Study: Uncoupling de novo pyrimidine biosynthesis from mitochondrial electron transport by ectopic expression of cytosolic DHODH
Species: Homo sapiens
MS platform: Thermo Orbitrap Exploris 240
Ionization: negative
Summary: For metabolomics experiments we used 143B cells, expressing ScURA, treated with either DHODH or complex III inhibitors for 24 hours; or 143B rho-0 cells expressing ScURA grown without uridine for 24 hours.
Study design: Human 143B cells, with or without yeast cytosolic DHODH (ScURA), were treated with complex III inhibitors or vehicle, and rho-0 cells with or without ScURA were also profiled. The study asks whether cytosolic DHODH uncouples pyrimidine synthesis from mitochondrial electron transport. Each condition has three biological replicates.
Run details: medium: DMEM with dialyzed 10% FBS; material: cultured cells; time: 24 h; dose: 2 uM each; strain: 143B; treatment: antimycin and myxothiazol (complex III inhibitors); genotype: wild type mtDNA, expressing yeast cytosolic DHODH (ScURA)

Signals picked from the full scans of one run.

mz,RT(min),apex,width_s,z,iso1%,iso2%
60.981,16.61,2.4e5,28,-,-,-
128.997,16.61,1.8e5,21,-,-,-
175.062,16.61,1.3e5,6,-,-,-
88.040,16.63,1.9e5,6,-,-,-
131.071,16.63,1.6e5,25,-,-,-
60.969,16.63,1.6e5,7,-,-,-
548.854,16.63,1.4e5,9,-,-,-
143.108,16.64,1.9e5,13,-,-,-
256.918,16.64,1.2e5,7,-,-,-
214.937,16.66,4.1e5,34,-,-,-
199.134,16.66,2.7e5,13,-,-,-
94.990,16.66,2.4e5,9,-,-,-
647.839,16.66,2.2e5,6,-,-,-
90.971,16.66,2.1e5,56,-,-,-
72.009,16.66,1.7e5,8,-,-,-
410.849,16.66,1.5e5,5,-,-,-
702.848,16.66,1.4e5,13,-,-,-
102.056,16.66,1.4e5,5,-,-,-
121.030,16.66,1.1e5,6,-,-,-
80.965,16.67,5.6e5,68,-,-,-
394.871,16.67,2.0e5,21,-,-,-
213.186,16.67,1.7e5,16,-,-,-
193.108,16.67,1.6e5,20,-,-,-
88.004,16.67,1.1e5,8,-,-,-
83.025,16.69,1.5e6,4,-,-,-
156.946,16.69,1.4e6,65,-,-,-
109.041,16.69,1.0e6,4,-,-,-
526.884,16.69,9.6e5,29,-,-,-
106.041,16.69,8.9e5,4,-,-,-
68.014,16.69,8.7e5,4,-,-,-
98.025,16.69,5.1e5,11,-,-,-
125.036,16.69,2.7e5,7,-,-,-
97.041,16.69,2.6e5,17,-,-,-
99.020,16.69,2.2e5,7,-,-,-
95.025,16.69,2.1e5,7,-,-,-
269.249,16.69,2.1e5,20,-,-,-
134.036,16.69,1.9e5,7,-,-,-
428.822,16.69,1.8e5,11,-,-,-
100.040,16.69,1.6e5,12,-,-,-
74.025,16.70,3.1e5,16,-,-,-
91.040,16.70,1.6e5,15,-,-,-
89.043,16.72,1.7e5,7,-,-,-
735.820,16.72,1.5e5,7,-,-,-
171.103,16.74,4.3e5,51,-,-,-
175.960,16.74,2.6e5,26,-,-,-
274.882,16.75,8.8e5,4,-,-,-
372.890,16.75,2.3e5,43,-,-,-
388.867,16.77,2.6e5,9,-,-,-
256.918,16.77,2.1e5,19,-,-,-
724.830,16.78,3.8e5,16,-,-,-
117.019,16.78,2.1e5,25,-,-,-
271.228,16.78,1.5e5,17,-,-,-
129.092,16.78,1.3e5,11,-,-,-
216.925,16.80,2.5e5,52,-,-,-
272.924,16.80,2.4e5,27,-,-,-
87.045,16.80,2.4e5,21,-,-,-
351.923,16.80,1.7e5,24,-,-,-
270.869,16.80,1.5e5,18,-,-,-
407.837,16.80,1.5e5,22,-,-,-
95.025,16.81,2.3e5,8,-,-,-
184.961,16.81,1.6e5,26,-,-,-
350.913,16.81,1.5e5,5,-,-,-
78.959,16.83,4.4e5,66,-,-,-
392.876,16.83,1.2e5,8,-,-,-
83.025,16.84,1.4e6,7,-,-,-
548.866,16.84,1.1e6,59,-,-,-
109.041,16.84,9.9e5,7,-,-,-
106.041,16.84,9.5e5,7,-,-,-
75.009,16.84,6.1e5,61,-,-,-
136.052,16.84,4.0e5,7,-,-,-
86.025,16.84,3.6e5,18,-,-,-
132.057,16.84,2.0e5,6,-,-,-
124.052,16.84,1.7e5,12,-,-,-
96.009,16.84,1.6e5,12,-,-,-
213.150,16.84,1.6e5,6,-,-,-
116.929,16.88,8.4e5,5,-,-,-
258.913,16.88,7.3e5,4,-,-,-
87.009,16.88,2.4e5,40,-,-,-
768.794,16.89,2.0e5,30,-,-,-
234.923,16.91,2.4e5,44,-,-,-
68.014,16.92,6.2e5,11,-,-,-
106.041,16.94,8.6e5,3,-,-,-
60.986,16.94,5.4e5,13,-,-,-
122.036,16.94,3.2e5,13,-,-,-
234.936,16.94,2.7e5,60,-,-,-
92.025,16.94,2.0e5,11,-,-,-
213.186,16.94,2.0e5,12,-,-,-
84.009,16.94,1.7e5,23,-,-,-
60.995,16.95,6.5e5,9,-,-,-
61.000,16.95,5.1e5,5,-,-,-
285.271,16.95,1.9e5,15,-,-,-
548.853,16.95,1.7e5,9,-,-,-
162.982,16.95,1.3e5,5,-,-,-
90.934,16.95,1.1e5,8,-,-,-
199.134,16.97,1.3e5,7,-,-,-
91.040,16.99,1.5e5,13,-,-,-
60.986,17.00,5.3e5,10,-,-,-
226.865,17.00,3.1e5,8,-,-,-
116.929,17.02,8.1e5,8,-,-,-
61.000,17.02,4.6e5,7,-,-,-
